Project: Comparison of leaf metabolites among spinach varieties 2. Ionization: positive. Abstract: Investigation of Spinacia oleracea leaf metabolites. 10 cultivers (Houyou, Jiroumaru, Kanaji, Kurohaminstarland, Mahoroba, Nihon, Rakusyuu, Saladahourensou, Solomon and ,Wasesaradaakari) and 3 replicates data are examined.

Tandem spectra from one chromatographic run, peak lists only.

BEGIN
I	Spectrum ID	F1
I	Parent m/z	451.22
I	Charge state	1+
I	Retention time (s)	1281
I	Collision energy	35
# M/Z	INTENSITY
309.27	17
311.28	18
314.05	10
321.33	29
331.42	11
339.18	25
347.11	13
361.19	28
363.39	9
368.46	19
371.50	33
377.14	25
390.22	26
404.71	21
407.40	16
415.25	33
422.18	27
433.15	100
439.65	66
442.74	36
END

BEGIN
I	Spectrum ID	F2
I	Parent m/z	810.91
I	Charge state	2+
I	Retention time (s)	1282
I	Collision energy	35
# M/Z	INTENSITY
666.07	13
680.07	46
722.63	14
736.56	100
737.39	13
788.17	24
793.23	9
801.69	4
1065.52	8
1164.55	15
1165.61	6
1221.56	6
1222.61	5
END

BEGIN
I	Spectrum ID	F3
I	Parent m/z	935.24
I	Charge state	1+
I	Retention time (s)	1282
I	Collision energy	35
# M/Z	INTENSITY
300.33	5
309.13	100
318.12	22
375.00	53
465.20	13
626.98	42
713.18	22
765.89	51
784.96	12
803.05	22
807.11	17
813.56	25
830.64	15
836.51	18
845.30	14
890.45	32
898.94	42
900.39	27
901.19	29
END

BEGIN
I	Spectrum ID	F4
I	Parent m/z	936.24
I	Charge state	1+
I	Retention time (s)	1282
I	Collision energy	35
# M/Z	INTENSITY
309.19	15
318.10	10
465.23	15
466.21	35
481.46	15
585.24	8
653.56	30
666.54	15
698.66	21
740.10	41
810.41	10
815.38	16
828.35	25
839.18	23
880.21	79
896.96	100
904.33	32
914.49	48
924.83	12
END

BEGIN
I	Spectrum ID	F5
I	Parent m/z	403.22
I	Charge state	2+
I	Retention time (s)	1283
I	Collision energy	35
# M/Z	INTENSITY
168.17	4
214.12	6
296.80	13
394.35	100
447.22	5
592.36	30
593.32	7
END

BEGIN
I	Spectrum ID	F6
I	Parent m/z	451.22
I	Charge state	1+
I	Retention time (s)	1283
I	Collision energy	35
# M/Z	INTENSITY
169.04	7
230.82	7
233.02	6
262.94	7
271.30	4
311.43	24
322.36	7
326.72	28
329.36	6
339.03	4
361.65	15
362.80	9
369.36	14
371.41	9
373.11	25
381.22	9
405.24	18
415.16	27
431.35	4
433.16	100
434.13	18
436.24	21
437.09	7
442.16	12
END

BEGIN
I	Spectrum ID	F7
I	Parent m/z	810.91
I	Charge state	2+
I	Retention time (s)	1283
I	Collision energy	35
# M/Z	INTENSITY
666.09	20
680.06	75
681.00	6
722.61	23
727.69	8
736.31	100
736.99	81
788.16	28
793.26	12
793.89	4
801.63	4
994.49	7
1065.54	12
1066.56	6
1164.55	24
1165.60	17
1221.61	13
1222.72	9
END

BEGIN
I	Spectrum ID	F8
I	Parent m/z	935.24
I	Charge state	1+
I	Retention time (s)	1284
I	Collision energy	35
# M/Z	INTENSITY
308.90	80
345.02	22
593.31	18
608.04	23
611.47	17
626.45	10
679.73	21
747.62	37
772.33	28
773.19	5
785.84	21
801.97	18
803.86	8
843.44	100
844.97	44
856.06	16
868.06	79
879.59	17
907.96	82
916.55	46
917.34	37
END

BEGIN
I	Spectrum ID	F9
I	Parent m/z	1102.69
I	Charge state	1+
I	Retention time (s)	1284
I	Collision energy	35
# M/Z	INTENSITY
339.17	6
485.31	22
486.41	20
607.34	12
608.27	6
647.32	35
648.40	16
665.28	100
666.28	57
891.46	6
892.37	7
893.20	5
971.48	5
1043.40	12
1044.47	12
1083.65	20
1084.68	29
END

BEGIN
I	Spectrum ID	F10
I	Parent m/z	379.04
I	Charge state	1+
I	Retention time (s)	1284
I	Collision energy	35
# M/Z	INTENSITY
309.99	32
310.97	100
END

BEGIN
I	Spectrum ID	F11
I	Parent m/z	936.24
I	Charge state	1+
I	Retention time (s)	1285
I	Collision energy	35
# M/Z	INTENSITY
333.30	19
370.33	18
573.41	46
633.16	12
655.56	25
688.22	5
692.35	56
734.45	26
867.59	38
886.76	100
END

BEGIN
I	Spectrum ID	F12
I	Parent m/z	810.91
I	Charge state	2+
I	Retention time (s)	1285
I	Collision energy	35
# M/Z	INTENSITY
308.27	4
665.92	18
666.60	8
679.83	35
680.44	38
722.62	22
728.18	6
736.30	92
737.10	100
788.15	37
788.93	6
793.50	15
801.81	10
994.58	6
1065.46	17
1066.55	5
1164.54	26
1165.51	14
1221.58	10
1222.59	7
END

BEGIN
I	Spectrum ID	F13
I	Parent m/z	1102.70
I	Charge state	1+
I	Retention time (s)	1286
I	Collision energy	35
# M/Z	INTENSITY
339.32	6
485.41	27
486.42	17
487.31	5
504.20	4
505.36	4
514.47	4
607.29	12
608.37	7
647.36	31
648.42	20
665.33	100
666.36	86
745.64	4
746.50	5
835.50	4
891.36	8
892.50	15
971.53	5
1043.40	10
1044.48	21
1083.56	9
1084.68	42
END

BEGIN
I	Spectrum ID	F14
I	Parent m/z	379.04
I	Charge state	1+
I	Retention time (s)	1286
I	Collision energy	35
# M/Z	INTENSITY
310.11	38
311.04	100
END

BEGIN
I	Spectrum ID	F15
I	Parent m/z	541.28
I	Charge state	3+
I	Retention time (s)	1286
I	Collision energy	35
# M/Z	INTENSITY
491.65	12
509.95	15
525.97	7
680.25	6
736.80	100
737.46	18
END

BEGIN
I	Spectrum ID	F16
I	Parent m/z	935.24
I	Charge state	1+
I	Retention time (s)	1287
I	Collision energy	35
# M/Z	INTENSITY
274.32	17
333.51	39
345.37	21
354.16	15
489.47	28
650.67	82
664.63	7
668.46	5
692.26	39
810.44	63
869.14	58
901.60	100
916.51	6
917.76	23
END

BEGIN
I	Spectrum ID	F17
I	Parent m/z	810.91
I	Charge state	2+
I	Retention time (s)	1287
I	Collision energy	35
# M/Z	INTENSITY
666.00	13
679.85	27
680.46	31
722.69	15
727.70	5
736.57	100
737.47	9
788.05	18
793.19	7
801.71	5
994.44	4
1065.47	10
1066.57	4
1164.53	17
1165.63	11
1221.58	8
1222.65	4
END

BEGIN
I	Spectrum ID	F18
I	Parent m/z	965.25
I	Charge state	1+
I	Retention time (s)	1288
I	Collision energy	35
# M/Z	INTENSITY
288.84	23
320.97	17
332.09	5
333.36	52
339.05	55
345.20	13
375.26	22
447.15	9
465.26	71
511.27	16
624.56	6
666.62	6
671.02	8
680.43	15
702.72	10
763.23	5
803.30	10
832.65	24
873.23	7
879.38	53
880.26	15
921.47	35
943.19	100
946.35	11
947.32	26
END

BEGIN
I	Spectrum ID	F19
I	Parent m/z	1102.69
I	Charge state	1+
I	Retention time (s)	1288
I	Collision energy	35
# M/Z	INTENSITY
339.17	6
485.26	24
486.26	19
487.31	5
504.27	7
505.38	5
536.29	4
607.32	11
608.34	6
647.31	31
648.38	21
665.30	100
666.33	95
746.28	5
835.41	4
875.51	6
891.43	4
892.47	13
893.29	4
971.46	8
1043.51	7
1044.45	16
1083.62	17
1084.67	44
END

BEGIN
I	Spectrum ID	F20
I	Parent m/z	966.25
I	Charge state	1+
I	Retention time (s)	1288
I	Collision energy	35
# M/Z	INTENSITY
331.91	32
339.12	5
345.70	31
375.28	11
466.33	32
501.70	26
520.17	7
628.26	13
643.35	12
671.35	24
732.55	24
786.62	30
803.40	11
804.45	18
838.14	19
845.33	8
852.55	33
853.64	11
884.63	100
921.71	19
930.52	18
933.32	21
934.31	7
938.18	46
948.40	19
END

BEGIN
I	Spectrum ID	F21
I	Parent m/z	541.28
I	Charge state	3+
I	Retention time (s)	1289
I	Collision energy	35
# M/Z	INTENSITY
482.18	6
491.44	7
492.05	8
509.92	12
525.76	9
680.53	6
736.83	100
737.47	17
END

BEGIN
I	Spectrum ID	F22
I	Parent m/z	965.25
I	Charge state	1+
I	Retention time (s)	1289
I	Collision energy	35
# M/Z	INTENSITY
277.10	12
332.98	29
339.05	97
345.23	15
370.10	14
375.29	91
399.13	12
411.03	13
429.23	14
465.15	100
471.00	25
476.15	14
626.68	19
639.02	39
663.46	22
670.70	14
774.95	36
775.60	20
797.24	26
803.47	22
831.93	42
884.06	47
920.38	14
927.25	17
929.51	23
947.22	100
949.31	12
952.20	37
END

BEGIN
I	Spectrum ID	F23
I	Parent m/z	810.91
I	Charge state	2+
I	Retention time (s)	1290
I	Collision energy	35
# M/Z	INTENSITY
666.15	12
680.12	50
680.98	5
722.40	7
723.12	8
736.60	100
737.54	10
787.86	11
788.57	7
793.62	6
802.14	4
994.41	5
1065.47	6
1164.60	16
1165.62	7
1221.50	5
1222.67	4
END

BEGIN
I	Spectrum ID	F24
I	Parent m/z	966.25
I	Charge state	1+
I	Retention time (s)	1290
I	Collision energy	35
# M/Z	INTENSITY
283.88	8
317.11	6
321.00	14
333.09	100
334.26	8
339.21	83
375.24	42
465.18	57
466.19	10
471.27	10
482.61	10
488.49	10
564.27	6
627.13	14
628.28	9
633.16	16
635.44	9
671.33	6
804.39	8
815.41	7
828.43	7
832.94	41
916.07	11
921.06	12
933.49	10
939.52	21
947.18	10
950.30	20
END

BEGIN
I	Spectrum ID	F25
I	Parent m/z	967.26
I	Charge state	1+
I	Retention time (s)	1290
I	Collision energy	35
# M/Z	INTENSITY
593.75	12
635.15	12
641.43	5
805.28	100
853.86	11
878.49	7
903.05	13
935.41	8
950.77	7
END

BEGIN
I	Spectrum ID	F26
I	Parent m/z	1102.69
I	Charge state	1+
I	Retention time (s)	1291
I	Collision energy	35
# M/Z	INTENSITY
339.12	8
485.32	29
486.36	24
487.37	6
504.27	5
514.27	5
536.09	6
598.30	5
607.28	15
608.33	10
647.32	32
648.30	26
665.32	100
666.41	87
891.49	10
892.48	13
893.49	7
971.46	7
989.55	5
1043.66	16
1044.55	22
1083.58	22
1084.61	40
END

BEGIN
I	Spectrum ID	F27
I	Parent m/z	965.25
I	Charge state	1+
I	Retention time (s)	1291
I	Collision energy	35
# M/Z	INTENSITY
303.20	9
318.08	9
321.22	12
331.37	20
332.24	18
333.18	26
339.09	100
344.92	19
375.18	89
411.26	4
447.00	6
465.12	67
627.02	57
723.41	9
777.45	5
785.57	6
832.84	20
842.23	5
934.96	14
END

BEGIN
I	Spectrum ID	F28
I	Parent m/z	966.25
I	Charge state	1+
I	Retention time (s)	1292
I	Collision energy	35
# M/Z	INTENSITY
317.15	6
318.21	14
321.09	7
331.19	6
332.58	9
333.25	96
339.18	100
345.19	8
375.26	33
465.24	38
471.00	14
495.16	12
501.04	15
627.05	22
632.93	11
671.12	5
832.23	8
833.01	25
END

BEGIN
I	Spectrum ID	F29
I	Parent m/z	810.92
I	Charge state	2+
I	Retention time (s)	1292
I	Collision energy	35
# M/Z	INTENSITY
666.09	14
680.10	52
680.98	7
722.71	11
736.60	100
737.53	7
788.12	19
793.31	8
801.78	5
994.41	4
1065.50	8
1066.45	5
1164.56	19
1165.54	11
1221.65	9
1222.70	4
END

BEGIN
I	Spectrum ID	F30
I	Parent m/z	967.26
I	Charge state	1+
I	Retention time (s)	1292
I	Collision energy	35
# M/Z	INTENSITY
332.35	8
787.12	8
805.47	100
949.46	11
END

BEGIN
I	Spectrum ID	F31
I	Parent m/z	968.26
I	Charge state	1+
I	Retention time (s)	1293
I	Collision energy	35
# M/Z	INTENSITY
388.29	5
805.42	100
806.38	18
916.38	6
949.45	5
END

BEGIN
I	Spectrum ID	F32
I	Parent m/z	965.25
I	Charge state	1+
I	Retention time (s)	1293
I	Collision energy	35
# M/Z	INTENSITY
274.12	6
332.11	21
333.16	12
339.21	100
345.26	11
351.01	6
357.24	14
375.11	67
416.92	5
438.37	12
447.53	12
465.19	46
483.38	12
495.11	10
500.91	8
626.97	7
686.23	6
746.67	14
753.77	7
802.53	21
803.48	15
833.26	5
839.44	7
898.15	23
909.88	18
921.52	10
947.33	12
956.62	10
END

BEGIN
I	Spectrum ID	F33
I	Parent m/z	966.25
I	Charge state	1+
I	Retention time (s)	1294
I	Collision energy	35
# M/Z	INTENSITY
317.13	5
318.15	18
321.34	5
333.08	100
339.09	100
345.17	4
375.24	32
465.19	40
471.03	10
495.21	20
501.04	15
627.05	15
632.92	14
832.85	24
END

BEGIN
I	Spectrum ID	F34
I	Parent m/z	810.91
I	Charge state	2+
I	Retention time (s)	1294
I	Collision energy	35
# M/Z	INTENSITY
666.07	14
680.09	54
681.02	6
722.69	10
727.69	4
736.58	100
737.45	11
788.17	17
793.29	11
1065.48	8
1164.55	20
1165.58	10
1221.61	6
1222.69	5
END

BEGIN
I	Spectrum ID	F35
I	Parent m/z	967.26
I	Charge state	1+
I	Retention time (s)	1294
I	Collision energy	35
# M/Z	INTENSITY
787.23	5
805.28	100
847.38	4
END

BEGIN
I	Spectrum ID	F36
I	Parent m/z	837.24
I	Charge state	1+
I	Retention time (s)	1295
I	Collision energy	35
# M/Z	INTENSITY
291.09	35
323.29	95
325.23	94
335.40	28
349.58	16
353.16	20
365.24	20
383.01	19
523.33	27
535.19	42
537.43	15
541.16	26
553.21	56
555.32	24
559.22	100
573.24	25
588.96	24
653.93	15
670.97	23
735.08	15
771.13	31
779.66	15
794.31	28
795.61	21
801.00	21
805.42	29
807.30	20
819.15	45
END

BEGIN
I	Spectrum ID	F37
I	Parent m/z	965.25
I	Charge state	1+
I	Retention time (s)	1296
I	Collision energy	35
# M/Z	INTENSITY
331.02	30
339.27	40
375.23	58
402.04	17
465.57	23
528.30	34
648.21	14
762.35	30
808.77	21
833.37	20
847.62	68
861.53	66
881.64	19
882.81	17
892.63	19
908.30	33
911.38	62
913.27	31
925.48	24
928.85	48
932.37	73
933.32	65
943.46	30
947.02	55
948.82	100
951.78	90
952.69	63
953.96	49
END

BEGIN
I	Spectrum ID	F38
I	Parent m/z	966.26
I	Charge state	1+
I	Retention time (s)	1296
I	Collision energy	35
# M/Z	INTENSITY
301.09	6
333.23	45
339.13	100
345.18	6
375.24	49
465.30	20
466.24	17
501.16	7
537.12	6
592.65	6
627.02	23
755.17	10
803.39	7
832.62	19
840.59	8
911.21	7
916.59	6
918.93	6
926.75	14
933.36	7
936.39	12
937.34	16
938.17	17
940.52	30
941.55	6
948.33	22
949.45	23
952.40	9
END

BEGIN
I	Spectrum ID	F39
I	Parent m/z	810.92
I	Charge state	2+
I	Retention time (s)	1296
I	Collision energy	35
# M/Z	INTENSITY
666.08	11
680.09	47
680.93	5
722.44	11
723.20	5
727.93	6
736.60	100
737.46	7
788.10	21
793.68	5
801.70	5
994.51	5
1065.50	7
1066.51	5
1164.56	20
1165.63	8
1221.61	5
END

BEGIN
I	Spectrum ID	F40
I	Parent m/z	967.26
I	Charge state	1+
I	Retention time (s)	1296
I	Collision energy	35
# M/Z	INTENSITY
283.66	8
327.07	5
333.14	7
430.48	12
466.33	4
539.50	13
559.76	7
574.31	9
649.82	5
788.48	8
804.90	60
805.51	100
928.96	6
937.41	16
941.55	18
END

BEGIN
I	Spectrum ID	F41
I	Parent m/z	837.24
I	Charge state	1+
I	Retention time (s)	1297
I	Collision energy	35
# M/Z	INTENSITY
251.32	13
291.26	14
311.08	20
323.09	55
325.24	100
341.08	13
353.16	13
356.26	14
365.38	14
377.21	14
491.28	19
523.21	18
535.34	27
537.23	19
541.06	43
553.09	34
559.08	90
588.96	14
631.32	15
671.25	21
674.23	19
705.35	14
754.69	14
771.24	30
804.67	17
806.66	29
819.46	26
828.01	17
END

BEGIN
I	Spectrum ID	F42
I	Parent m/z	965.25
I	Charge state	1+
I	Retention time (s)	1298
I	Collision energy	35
# M/Z	INTENSITY
318.09	20
333.06	89
339.30	79
375.29	51
406.17	20
465.22	47
490.38	39
501.12	26
676.44	30
803.14	18
853.54	21
876.43	50
885.86	46
892.15	71
898.11	27
903.14	22
904.44	76
911.27	23
914.14	40
929.23	48
933.08	23
935.06	99
937.11	44
939.90	54
940.67	71
942.24	19
948.84	100
952.05	50
END

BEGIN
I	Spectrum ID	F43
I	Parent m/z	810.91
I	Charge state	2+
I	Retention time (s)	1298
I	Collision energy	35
# M/Z	INTENSITY
308.16	5
666.15	21
679.87	59
680.50	39
722.63	22
728.08	5
736.33	100
737.12	80
788.12	23
789.03	5
793.18	10
793.93	9
801.68	7
994.42	6
1065.45	12
1066.62	7
1164.57	25
1165.61	14
1221.56	12
1222.59	6
END

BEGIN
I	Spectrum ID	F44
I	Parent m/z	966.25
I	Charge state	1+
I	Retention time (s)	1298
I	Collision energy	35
# M/Z	INTENSITY
285.98	20
333.05	45
340.76	85
350.97	86
365.34	26
376.51	37
448.17	42
592.21	83
617.95	25
661.20	45
723.21	36
756.39	30
767.38	27
771.07	63
790.55	61
797.42	50
803.19	39
804.47	51
810.12	70
811.40	36
842.00	28
852.37	33
876.60	47
880.74	23
904.30	29
937.24	100
950.59	65
951.86	34
END

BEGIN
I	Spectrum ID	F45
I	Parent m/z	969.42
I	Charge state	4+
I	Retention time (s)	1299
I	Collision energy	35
# M/Z	INTENSITY
884.07	21
903.67	23
927.88	25
931.49	23
932.55	41
933.52	29
936.70	25
944.61	24
946.02	22
949.42	34
951.85	34
953.54	100
956.09	46
1135.28	26
1167.49	19
1168.40	20
1202.22	21
1205.30	23
1208.32	20
1215.89	25
1230.75	22
1236.58	35
1237.53	42
1243.23	40
1243.92	20
1247.13	30
1248.18	62
1253.91	66
END

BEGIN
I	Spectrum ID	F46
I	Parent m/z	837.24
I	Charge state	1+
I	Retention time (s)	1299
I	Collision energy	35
# M/Z	INTENSITY
311.18	46
323.03	20
325.13	68
365.18	29
401.21	45
406.63	50
411.17	24
415.20	32
523.15	30
540.32	100
541.36	22
559.08	26
571.15	28
573.09	24
583.41	20
589.19	20
605.02	27
674.97	39
716.36	22
747.32	24
761.13	20
779.91	19
792.44	34
804.43	26
806.67	24
809.35	18
812.69	35
819.14	46
END

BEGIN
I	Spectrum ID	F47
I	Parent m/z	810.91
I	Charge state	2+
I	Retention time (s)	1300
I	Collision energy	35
# M/Z	INTENSITY
666.06	10
680.10	46
680.99	5
722.72	14
736.59	100
737.44	9
788.11	19
793.14	8
793.92	6
801.75	5
1065.59	6
1164.55	19
1165.55	8
1221.57	8
END

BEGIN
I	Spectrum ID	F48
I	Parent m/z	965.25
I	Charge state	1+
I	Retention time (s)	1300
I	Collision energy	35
# M/Z	INTENSITY
339.06	15
465.13	21
575.19	14
580.77	17
609.26	16
626.96	25
664.69	23
669.44	26
712.62	11
741.88	16
777.46	26
804.30	11
832.36	31
833.58	18
837.21	34
841.88	19
858.64	25
900.14	78
904.33	27
905.27	18
916.39	21
918.67	34
928.78	63
933.16	100
936.50	74
945.15	55
948.98	20
953.29	32
END

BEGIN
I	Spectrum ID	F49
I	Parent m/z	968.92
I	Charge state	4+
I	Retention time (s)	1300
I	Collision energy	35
# M/Z	INTENSITY
904.13	21
908.45	15
921.12	18
928.32	19
930.17	15
932.51	27
936.03	27
936.71	39
940.18	21
948.71	21
949.67	16
951.70	35
953.50	100
956.04	47
1165.60	18
1189.25	18
1204.73	15
1210.72	24
1231.28	17
1236.96	21
1237.72	29
1240.77	17
1242.35	31
1243.24	40
1244.12	22
1247.86	42
1248.70	37
1253.42	24
END

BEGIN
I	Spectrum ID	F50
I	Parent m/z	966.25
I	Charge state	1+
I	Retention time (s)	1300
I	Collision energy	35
# M/Z	INTENSITY
319.27	22
333.29	68
334.08	25
339.11	46
340.32	18
351.28	20
369.21	19
412.25	21
448.36	11
466.18	19
545.58	19
592.64	37
601.55	16
634.67	17
663.62	27
665.44	27
680.50	13
722.78	35
795.10	37
816.00	23
823.08	16
854.87	13
922.42	64
932.99	100
934.23	30
945.22	62
948.30	63
954.20	70
END

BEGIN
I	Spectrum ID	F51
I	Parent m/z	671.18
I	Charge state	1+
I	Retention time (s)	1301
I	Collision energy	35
# M/Z	INTENSITY
332.22	8
347.20	100
451.27	14
495.19	79
509.19	11
652.29	5
END
